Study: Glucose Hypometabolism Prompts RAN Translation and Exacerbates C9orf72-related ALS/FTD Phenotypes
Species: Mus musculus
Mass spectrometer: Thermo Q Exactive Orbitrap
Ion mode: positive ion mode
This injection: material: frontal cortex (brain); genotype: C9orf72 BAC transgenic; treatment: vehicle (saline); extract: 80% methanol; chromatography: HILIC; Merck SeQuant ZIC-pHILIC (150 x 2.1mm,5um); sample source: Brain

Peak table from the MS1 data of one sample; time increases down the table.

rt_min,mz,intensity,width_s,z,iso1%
13.49,300.890,2.4e4,53,-,-
13.51,321.066,4.9e4,12,-,-
13.51,315.057,4.5e4,13,-,-
13.53,260.076,1.1e5,15,-,-
13.53,710.076,1.1e5,32,-,-
13.53,277.082,7.6e4,12,-,-
13.53,709.790,7.1e4,21,-,-
13.53,320.108,4.1e4,14,-,-
13.53,233.914,4.0e4,106,-,-
13.53,277.127,3.3e4,10,-,-
13.55,139.122,2.6e4,319,-,-
13.55,259.092,2.6e4,13,-,-
13.55,288.046,2.5e4,12,-,-
13.57,508.001,8.4e4,25,-,-
13.57,828.254,5.9e4,51,-,-
13.57,164.143,5.0e4,359,-,-
13.57,120.055,4.8e4,370,-,-
13.57,231.133,3.1e4,95,-,-
13.59,621.192,4.6e4,33,-,-
13.59,180.101,3.0e4,321,-,-
13.59,133.076,2.4e4,25,-,-
13.59,218.211,2.3e4,133,-,-
13.62,119.089,8.9e4,371,-,-
13.62,375.113,6.5e4,13,-,-
13.62,290.097,3.4e4,17,-,-
13.62,621.442,3.2e4,39,-,-
13.62,163.139,3.2e4,26,-,-
13.62,308.108,2.1e4,32,-,-
13.62,402.976,2.1e4,12,-,-
13.64,305.000,3.5e4,12,-,-
13.66,263.086,4.0e5,12,1,11
13.66,285.068,2.9e4,9,-,-
13.70,710.362,5.3e4,45,-,-
13.70,230.124,4.8e4,37,-,-
13.72,307.082,2.4e5,9,2,25
13.72,306.092,5.4e4,12,-,-
13.75,340.080,2.3e4,11,-,-
13.77,176.037,4.7e4,14,-,-
13.77,247.095,2.5e4,247,-,-
13.77,308.071,2.1e4,16,-,-
13.79,635.139,9.2e4,14,1,32
13.79,274.013,4.6e4,16,-,-
13.79,746.095,3.0e4,15,-,-
13.81,249.071,1.8e5,12,1,9
13.81,188.139,2.9e4,16,-,-
13.81,192.050,2.1e4,8,-,-
13.86,163.139,3.3e4,25,-,-
13.86,158.922,2.2e4,79,-,-
13.88,214.129,3.5e4,24,-,-
13.90,142.948,1.4e5,78,-,-
13.90,509.153,2.7e4,13,-,-
13.92,120.102,2.2e5,230,-,-
13.92,183.974,6.4e4,56,-,-
13.92,347.228,2.2e4,17,-,-
13.99,190.137,4.0e4,19,-,-
14.01,220.925,4.4e4,39,-,-
14.01,135.101,2.6e4,234,-,-
14.01,147.112,2.4e4,25,-,-
14.03,203.150,6.3e4,25,-,-
14.06,115.086,2.2e5,23,1,8
14.06,304.024,2.3e4,12,-,-
14.08,334.034,3.2e4,12,-,-
14.10,212.105,2.5e4,13,-,-
14.12,590.087,7.6e4,14,-,-
14.14,324.091,3.3e4,14,-,-
14.16,437.186,3.2e4,5,-,-
14.19,336.139,1.4e5,10,-,-
14.19,214.144,2.1e4,245,-,-
14.19,247.177,2.1e4,12,-,-
14.21,428.035,4.3e4,32,-,-
14.21,447.037,4.0e4,13,-,-
14.21,259.092,3.3e4,14,-,-
14.21,212.104,3.3e4,9,-,-
14.23,343.052,3.9e5,13,1,11
14.23,408.160,2.6e5,13,1,19
14.23,349.061,9.9e4,14,-,-
14.23,322.123,6.7e4,13,-,-
14.23,609.186,5.3e4,8,-,-
14.23,451.165,4.8e4,14,-,-
14.23,378.186,4.0e4,15,-,-
14.23,452.149,3.5e4,13,-,-
14.23,123.594,3.1e4,14,-,-
14.23,241.081,2.9e4,10,-,-
14.23,626.213,2.9e4,8,-,-
14.23,136.039,2.5e4,21,-,-
14.23,133.076,2.2e4,36,-,-
14.25,538.166,2.6e5,14,1,20
14.25,287.086,1.4e5,13,1,14
14.25,363.150,1.1e5,14,-,-
14.25,149.063,8.1e4,15,-,-
14.25,475.202,8.0e4,11,1,22
14.25,228.195,7.0e4,333,-,-
14.25,145.108,6.2e4,33,-,-
14.25,366.149,5.5e4,14,-,-
14.25,158.044,4.6e4,17,-,-
14.25,350.154,3.7e4,13,-,-
14.25,214.179,3.6e4,154,-,-
14.25,70.129,3.5e4,5,-,-
14.25,269.076,3.2e4,11,-,-
14.25,136.021,3.2e4,327,-,-
14.25,516.184,3.0e4,10,-,-
14.25,152.047,2.9e4,323,-,-
14.25,647.142,2.7e4,5,-,-
14.25,260.171,2.6e4,19,-,-
14.25,313.174,2.1e4,73,-,-
14.27,621.317,2.9e4,15,-,-
14.27,667.080,2.9e4,13,-,-
14.27,612.179,2.8e4,15,-,-
14.27,121.076,2.1e4,120,-,-
14.29,115.094,1.0e5,375,-,-
14.29,172.169,5.8e4,357,-,-
14.29,320.108,3.1e4,14,-,-
14.29,161.092,2.9e4,47,-,-
14.29,779.609,2.6e4,23,-,-
14.29,215.093,2.5e4,19,-,-
14.29,186.148,2.3e4,229,-,-
14.31,710.076,6.2e4,13,-,-
14.31,372.215,5.8e4,17,-,-
14.31,161.119,3.2e4,24,-,-
14.33,131.081,8.7e4,335,-,-
14.33,161.121,8.6e4,19,-,-
14.33,186.123,8.3e4,359,-,-
14.33,245.076,7.3e4,15,-,-
14.33,161.134,4.8e4,19,-,-
14.33,212.084,4.0e4,14,-,-
14.33,200.164,2.4e4,237,-,-
14.33,398.981,2.2e4,8,-,-
14.36,372.044,2.7e5,13,1,9
14.36,376.999,1.3e5,12,-,-
14.36,173.128,2.5e4,47,-,-
14.38,263.086,4.0e5,15,1,11
14.38,72.081,8.4e4,40,-,-
14.38,285.068,4.0e4,12,-,-
14.38,141.102,2.7e4,209,-,-
14.40,183.110,7.9e4,17,-,-
14.40,218.149,7.6e4,21,-,-
14.40,205.092,2.2e4,8,-,-
14.46,291.081,9.7e4,14,-,-
14.46,313.063,6.2e4,13,-,-
14.49,249.071,2.3e5,14,1,8
14.49,271.052,3.9e4,11,-,-
14.51,163.139,3.3e4,16,-,-
14.55,308.019,5.6e4,12,-,-
14.55,152.056,3.3e4,37,-,-
14.55,487.994,2.2e4,13,-,-
14.60,466.012,7.6e4,20,-,-
14.60,779.426,2.6e4,12,-,-
14.60,244.139,2.3e4,29,-,-
14.62,628.064,3.3e4,13,-,-
14.64,606.082,1.9e5,15,1,20
14.64,262.887,3.0e4,9,-,-
14.64,212.084,2.8e4,60,-,-
14.64,75.100,2.5e4,306,-,-
14.64,209.138,2.2e4,81,-,-
14.64,308.071,2.2e4,17,-,-
14.64,437.132,2.1e4,24,-,-
14.66,193.143,6.2e4,250,-,-
14.66,194.048,6.1e4,15,-,-
14.66,355.056,3.5e4,13,-,-
14.66,212.105,2.8e4,19,-,-
14.66,154.049,2.7e4,328,-,-
14.66,234.133,2.7e4,88,-,-
14.68,155.081,8.4e4,370,-,-
14.68,183.965,8.0e4,13,-,-
14.68,714.808,4.5e4,20,-,-
14.68,164.920,4.0e4,16,-,-
14.68,519.177,3.3e4,21,-,-
14.68,210.169,2.9e4,111,-,-
14.68,271.150,2.5e4,34,-,-
14.68,306.074,2.3e4,29,-,-
14.68,251.069,2.2e4,19,-,-
14.68,182.138,2.1e4,73,-,-
14.71,142.938,7.7e4,16,-,-
14.71,360.011,5.5e4,15,-,-
14.71,163.125,3.7e4,92,-,-
14.71,356.074,2.3e4,8,-,-
14.77,257.098,3.7e4,55,-,-
14.80,174.123,4.0e4,20,-,-
14.80,322.909,2.3e4,29,-,-
14.82,195.122,2.1e5,80,-,-
14.82,714.642,5.6e4,13,-,-
14.82,134.071,3.9e4,327,-,-
14.82,163.139,3.6e4,57,-,-
14.82,714.474,2.8e4,30,-,-
14.82,270.057,2.5e4,9,-,-
14.84,151.096,3.7e5,353,-,-
14.84,168.122,1.9e5,243,-,-
14.84,212.148,5.6e4,75,-,-
14.84,295.058,4.8e4,11,-,-
14.84,248.076,3.7e4,11,-,-
14.84,113.045,2.2e4,54,-,-
14.86,100.112,6.4e4,329,-,-
14.86,174.112,3.1e4,321,-,-
14.86,189.134,2.1e4,19,-,-
14.88,150.054,5.7e4,339,-,-
14.88,169.097,3.3e4,11,-,-
14.91,152.070,9.1e4,370,-,-
14.91,325.160,3.3e4,19,-,-
14.91,147.104,2.6e4,17,-,-
14.91,621.317,2.3e4,25,-,-
14.95,714.725,5.1e4,13,-,-
14.95,779.700,3.0e4,24,-,-
14.95,131.117,3.0e4,331,-,-
14.95,365.048,2.8e4,12,-,-
14.95,152.099,2.6e4,119,-,-
14.95,211.096,2.6e4,283,-,-
14.95,212.105,2.4e4,18,-,-
14.95,742.198,2.3e4,12,-,-
14.95,828.254,2.3e4,37,-,-
14.95,173.078,2.2e4,59,-,-
14.97,232.165,2.3e5,14,1,12
14.97,147.106,1.1e5,12,-,-
14.97,270.147,5.0e4,20,-,-
14.97,112.075,4.3e4,246,-,-
14.97,714.892,3.0e4,20,-,-
15.00,246.155,4.6e4,19,-,-
15.02,527.032,5.7e4,14,-,-
15.02,779.516,2.9e4,28,-,-
15.04,129.102,1.6e5,21,-,-
15.04,191.076,1.3e5,14,-,-
15.04,779.608,3.9e4,23,-,-
15.04,74.071,3.3e4,48,-,-
15.04,146.165,2.9e4,29,-,-
15.04,779.425,2.6e4,21,-,-
15.04,186.112,2.2e4,306,-,-
15.06,358.199,2.9e5,13,1,17
15.06,169.094,9.4e4,17,-,-
15.06,172.133,4.5e4,365,-,-
15.06,714.557,4.3e4,17,-,-
15.06,184.096,4.3e4,307,-,-
15.06,138.066,2.9e4,321,-,-
15.06,363.045,2.8e4,9,-,-
15.08,110.071,2.5e4,251,-,-
15.08,289.052,2.2e4,13,-,-
15.10,84.081,1.1e5,35,-,-
15.10,360.068,8.7e4,13,-,-
15.10,779.334,2.2e4,17,-,-
15.15,134.060,2.4e4,309,-,-
15.19,406.144,6.4e4,17,-,-
15.19,200.022,6.2e4,165,-,-
15.19,235.080,3.9e4,30,-,-
15.19,210.060,3.0e4,12,-,-
15.19,297.056,2.5e4,22,-,-
15.21,316.050,6.9e4,17,-,-
15.21,306.074,6.1e4,12,-,-
15.21,225.071,3.1e4,176,-,-
15.21,256.042,2.7e4,12,-,-
15.23,236.997,2.3e5,21,1,8
15.25,163.126,3.7e4,41,-,-
15.25,258.979,3.2e4,23,-,-
15.25,230.989,2.9e4,9,-,-
15.28,199.038,4.2e4,140,-,-
15.28,988.527,3.6e4,6,-,-
15.28,252.971,3.4e4,19,-,-
15.28,150.091,2.7e4,325,-,-
15.28,212.105,2.2e4,9,-,-
15.28,139.017,2.1e4,99,-,-
15.30,140.001,4.4e4,111,-,-
15.32,163.126,4.1e4,117,-,-
15.32,94.065,2.9e4,319,-,-
15.36,161.117,4.4e4,351,-,-
15.38,133.076,2.6e4,178,-,-
15.41,424.100,1.7e5,13,1,22
15.41,109.076,5.7e4,330,-,-
15.41,175.105,4.4e4,24,-,-
15.41,117.077,3.3e4,29,-,-
15.43,446.082,2.7e4,9,-,-
15.45,175.099,2.2e4,6,-,-
15.47,175.108,1.2e5,19,-,-
15.47,145.122,2.6e4,272,-,-
15.49,175.110,3.0e5,14,-,-
15.49,175.102,5.3e4,14,-,-
15.49,508.043,4.4e4,11,-,-
15.49,181.096,3.0e4,328,-,-
15.49,988.703,2.6e4,9,-,-
15.49,223.057,2.4e4,288,-,-
15.49,114.102,2.1e4,13,-,-
15.51,158.092,3.3e5,22,1,7
15.51,486.061,1.5e5,13,-,-
15.51,386.205,1.4e5,19,-,-
15.51,70.065,4.6e4,26,-,-
15.51,610.182,3.0e4,331,1,54
15.51,169.133,2.4e4,126,-,-
15.51,542.057,2.3e4,10,-,-
15.53,130.097,2.3e5,27,-,-
15.53,197.100,2.1e5,20,1,10
15.53,260.171,1.5e5,19,1,13
15.53,122.076,1.2e5,8,-,-
15.53,253.095,2.5e4,19,-,-
15.53,180.044,2.1e4,163,-,-
15.55,142.122,2.2e5,375,1,13
15.57,130.589,1.4e5,13,-,-
15.57,143.081,6.2e4,366,-,-
15.57,186.185,5.9e4,366,-,-
15.57,127.058,2.6e4,324,-,-
15.60,175.126,3.2e5,24,-,-
15.60,177.122,1.5e5,24,-,-
15.60,219.082,6.2e4,22,-,-
15.60,640.042,3.0e4,13,-,-
15.60,295.077,2.4e4,20,-,-
15.60,355.085,2.3e4,15,-,-
15.60,163.086,2.2e4,292,-,-
15.62,157.108,2.8e4,27,-,-
15.62,304.247,2.3e4,149,-,-
15.62,94.052,2.1e4,73,-,-
15.64,340.018,3.5e5,14,1,6
15.64,322.991,6.4e4,14,-,-
15.64,175.133,4.8e4,20,-,-
15.64,161.070,3.9e4,325,-,-
15.64,709.933,2.9e4,19,-,-
15.64,159.076,2.6e4,281,-,-
15.64,175.142,2.6e4,8,-,-
15.64,183.076,2.4e4,142,-,-
15.66,128.070,1.4e5,372,-,-
15.66,126.102,3.5e4,276,-,-
15.66,147.055,3.0e4,319,-,-
15.70,344.973,6.4e4,13,-,-
15.72,253.179,2.7e4,285,-,-
15.72,108.044,2.4e4,257,-,-
15.75,189.134,1.5e5,26,-,-
15.75,244.190,2.1e4,119,-,-
15.81,346.981,3.1e4,136,-,-
15.83,175.112,1.2e5,9,-,-
15.83,341.002,5.0e4,18,-,-
15.83,358.028,3.9e4,16,-,-
15.85,163.139,4.5e4,124,-,-
15.92,127.097,5.5e4,33,-,-
15.97,173.103,3.5e4,49,-,-
15.99,406.144,5.5e4,13,-,-
16.01,116.081,6.0e4,42,-,-
16.01,220.925,4.9e4,118,-,-
16.05,169.097,4.7e4,140,-,-
16.05,523.996,4.1e4,39,-,-
16.10,598.066,5.5e4,15,-,-
16.16,113.090,3.7e4,278,-,-
16.23,114.055,6.6e4,372,-,-
16.25,152.099,2.3e4,109,-,-
16.28,149.059,2.8e4,294,-,-
16.34,400.886,2.4e4,117,-,-
16.48,188.175,7.1e4,125,-,-
16.57,217.106,2.7e4,18,-,-
16.59,183.974,5.4e4,119,-,-
16.64,322.909,3.6e4,113,-,-
16.66,257.098,4.9e4,51,-,-
16.75,212.148,5.9e4,74,-,-
16.82,198.123,2.2e4,198,-,-
16.91,164.929,1.0e5,110,-,-
16.91,106.045,3.5e4,118,-,-
16.91,174.134,3.3e4,54,-,-
16.91,210.956,2.9e4,87,-,-
16.91,242.906,2.8e4,103,-,-
16.91,217.106,2.7e4,47,-,-
16.91,191.081,2.1e4,95,-,-
16.93,173.078,4.3e4,53,-,-
16.95,163.125,4.4e4,118,-,-
16.98,186.995,4.4e4,87,-,-
17.02,158.164,2.9e4,132,-,-
17.05,153.065,3.9e4,23,-,-
17.05,262.981,2.9e4,91,-,-
17.07,92.070,3.5e4,186,-,-
17.11,88.112,6.1e4,359,-,-
17.11,234.917,2.7e4,80,-,-
17.11,106.971,2.4e4,103,-,-
17.11,170.117,2.1e4,122,-,-
17.14,104.992,7.7e4,106,-,-
17.14,222.004,4.1e4,146,-,-
17.16,124.075,5.8e4,372,-,-
17.18,144.927,6.4e4,103,-,-
17.18,452.879,5.4e4,97,-,-
17.18,374.902,4.9e4,88,-,-
17.18,418.891,3.1e4,73,-,-
17.23,155.053,3.0e4,31,-,-
17.23,187.037,2.5e4,81,-,-
17.23,454.867,2.5e4,117,-,-
17.25,146.165,8.5e4,80,-,-
17.25,185.114,8.0e4,112,-,-
17.32,123.091,4.3e4,271,-,-
17.34,168.945,6.7e4,87,-,-
17.34,275.977,6.4e4,137,-,-
17.34,146.018,3.4e4,100,-,-
17.34,536.860,2.1e4,80,-,-
17.36,264.010,6.8e4,93,-,-
17.36,226.987,2.6e4,76,-,-
17.41,126.055,3.3e5,434,-,-
17.41,100.075,2.0e5,372,-,-
17.41,102.127,1.1e5,368,-,-
17.43,351.936,4.7e4,110,-,-
17.45,198.000,7.3e4,122,-,-
17.45,298.943,5.8e4,100,-,-
17.45,375.936,3.2e4,124,-,-
17.47,186.033,3.2e5,136,-,-
17.47,204.044,9.5e4,100,-,-
17.47,240.010,9.1e4,118,-,-
17.47,216.011,4.1e4,83,-,-
17.47,185.049,2.6e4,165,-,-
17.50,227.060,2.8e5,136,1,9
17.50,322.076,2.0e5,9,1,13
17.50,344.057,8.0e4,9,-,-
17.50,222.000,6.8e4,139,-,-
17.50,293.988,5.3e4,145,-,-
17.50,366.039,2.4e4,8,-,-
17.52,181.162,1.3e5,357,-,-
17.52,162.034,6.9e4,117,-,-
17.52,258.021,5.1e4,75,-,-
17.52,339.969,4.2e4,79,-,-
17.52,245.070,4.1e4,65,-,-
17.52,163.127,3.9e4,52,-,-
17.52,236.072,2.5e4,66,-,-
27.98,164.136,3.2e4,7,-,-
